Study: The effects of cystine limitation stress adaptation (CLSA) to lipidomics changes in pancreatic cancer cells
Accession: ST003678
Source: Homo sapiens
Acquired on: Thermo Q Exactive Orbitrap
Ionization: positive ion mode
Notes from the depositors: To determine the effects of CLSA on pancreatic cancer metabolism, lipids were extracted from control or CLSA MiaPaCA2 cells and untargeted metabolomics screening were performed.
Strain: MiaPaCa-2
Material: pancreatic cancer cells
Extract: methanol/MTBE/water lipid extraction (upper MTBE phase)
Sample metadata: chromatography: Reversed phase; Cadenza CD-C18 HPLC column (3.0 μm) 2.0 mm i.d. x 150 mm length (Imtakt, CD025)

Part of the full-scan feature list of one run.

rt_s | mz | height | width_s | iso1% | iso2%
10 | 210.1966 | 8.3e5 | 23 | - | -
10 | 171.1857 | 5.5e5 | 23 | - | -
17 | 144.1748 | 3.9e6 | 27 | - | -
17 | 478.3379 | 4.0e5 | 22 | - | -
30 | 194.1541 | 4.9e5 | 105 | - | -
31 | 144.1748 | 4.3e6 | 16 | - | -
33 | 195.1382 | 3.8e5 | 19 | - | -
33 | 242.2842 | 3.6e5 | 29 | - | -
51 | 144.1747 | 4.0e6 | 52 | - | -
51 | 172.2060 | 2.6e6 | 111 | - | -
57 | 257.1383 | 3.4e5 | 15 | - | -
59 | 338.1808 | 4.6e5 | 47 | - | -
59 | 168.1384 | 3.7e5 | 36 | - | -
59 | 227.2482 | 3.3e5 | 16 | - | -
66 | 401.2728 | 3.7e5 | 33 | - | -
72 | 578.3898 | 3.6e5 | 63 | - | -
72 | 537.3464 | 3.4e5 | 56 | - | -
74 | 249.1526 | 3.5e5 | 19 | - | -
111 | 176.1283 | 4.5e6 | 10 | - | -
111 | 216.1959 | 4.3e6 | 16 | - | -
111 | 188.1758 | 3.3e6 | 10 | - | -
111 | 305.0511 | 3.3e6 | 10 | - | -
111 | 158.1541 | 2.6e6 | 12 | - | -
111 | 383.1676 | 2.2e6 | 16 | - | -
111 | 327.1414 | 1.6e6 | 13 | - | -
111 | 339.1416 | 1.1e6 | 13 | - | -
114 | 166.0864 | 5.9e6 | 16 | - | -
114 | 195.1229 | 5.8e6 | 13 | - | -
114 | 298.0969 | 4.9e6 | 13 | - | -
114 | 180.1021 | 4.2e6 | 13 | - | -
114 | 239.1490 | 4.0e6 | 13 | - | -
114 | 266.1655 | 3.5e6 | 13 | - | -
114 | 151.0966 | 3.5e6 | 16 | - | -
114 | 267.1205 | 3.3e6 | 16 | - | -
114 | 168.1231 | 2.9e6 | 13 | - | -
114 | 293.1358 | 2.5e6 | 13 | - | -
114 | 186.1127 | 2.4e6 | 16 | - | -
114 | 311.1465 | 2.4e6 | 16 | - | -
114 | 188.1646 | 2.4e6 | 20 | - | -
114 | 416.2279 | 2.2e6 | 19 | - | -
